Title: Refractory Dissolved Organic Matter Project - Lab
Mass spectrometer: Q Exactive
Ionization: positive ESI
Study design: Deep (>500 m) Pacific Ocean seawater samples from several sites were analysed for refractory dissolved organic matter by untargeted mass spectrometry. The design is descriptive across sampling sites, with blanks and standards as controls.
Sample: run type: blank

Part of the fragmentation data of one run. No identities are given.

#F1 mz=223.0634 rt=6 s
{59.939, 54}; {110.027, 73}; {123.878, 56}; {132.863, 70}; {135.080, 66}; {163.113, 58}; {198.822, 60}; {199.124, 59}; {205.085, 62}; {207.032, 106}
{223.063, 999}

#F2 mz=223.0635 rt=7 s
{66.992, 63}; {82.909, 67}; {163.842, 72}; {177.054, 83}; {205.086, 127}; {205.122, 80}; {207.032, 143}; {223.062, 999}

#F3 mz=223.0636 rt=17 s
{54.905, 55}; {99.972, 63}; {128.150, 69}; {138.962, 60}; {177.127, 100}; {181.087, 69}; {182.198, 69}; {195.116, 69}; {223.062, 999}

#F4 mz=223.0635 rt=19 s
{60.893, 63}; {62.900, 87}; {71.900, 82}; {152.850, 84}; {174.847, 77}; {178.140, 77}; {188.238, 81}; {195.101, 80}; {207.031, 82}; {223.062, 999}

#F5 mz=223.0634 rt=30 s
{110.883, 63}; {120.848, 62}; {177.090, 101}; {184.179, 63}; {185.026, 106}; {195.104, 61}; {198.761, 68}; {205.085, 69}; {223.062, 999}

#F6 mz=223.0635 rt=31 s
{63.074, 70}; {67.948, 67}; {95.889, 70}; {103.013, 66}; {110.013, 62}; {110.127, 63}; {120.955, 69}; {128.852, 65}; {149.157, 71}; {152.023, 72}
{163.074, 130}; {185.030, 77}; {187.929, 67}; {205.122, 123}; {223.062, 999}

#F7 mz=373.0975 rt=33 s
{120.980, 338}; {138.991, 161}; {232.927, 292}; {236.976, 219}; {250.938, 611}; {312.952, 154}; {328.920, 127}; {334.900, 516}; {338.899, 154}; {343.908, 735}
{344.905, 445}; {344.955, 357}; {346.930, 677}; {347.905, 186}; {352.913, 289}; {353.892, 161}; {362.923, 999}; {364.940, 841}

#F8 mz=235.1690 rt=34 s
{84.960, 101}; {90.976, 165}; {102.970, 170}; {120.980, 446}; {134.996, 122}; {138.991, 218}; {151.018, 206}; {153.006, 87}; {196.902, 116}; {207.053, 92}
{207.080, 397}; {210.950, 364}; {211.953, 372}; {214.914, 283}; {224.926, 999}; {228.960, 721}; {229.964, 616}; {235.166, 180}

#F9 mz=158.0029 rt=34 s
{78.997, 13}; {97.007, 195}; {106.992, 192}; {120.023, 11}; {125.002, 999}; {130.008, 31}; {143.013, 17}; {148.018, 44}; {152.997, 11}; {158.003, 89}

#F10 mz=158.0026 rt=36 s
{78.997, 11}; {97.007, 188}; {106.992, 181}; {120.023, 10}; {125.002, 999}; {130.008, 28}; {143.013, 26}; {148.018, 45}; {152.997, 11}; {158.002, 83}

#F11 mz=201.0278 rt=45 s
{66.042, 17}; {97.007, 9}; {118.880, 25}; {125.002, 60}; {159.080, 12}; {163.048, 64}; {173.032, 553}; {176.973, 8}; {190.037, 10}; {191.043, 841}
{195.928, 9}; {201.027, 999}

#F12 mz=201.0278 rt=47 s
{66.042, 17}; {97.007, 8}; {118.879, 10}; {125.002, 55}; {147.053, 11}; {163.049, 62}; {173.033, 490}; {173.095, 9}; {177.069, 8}; {191.043, 808}
{191.067, 16}; {201.028, 999}
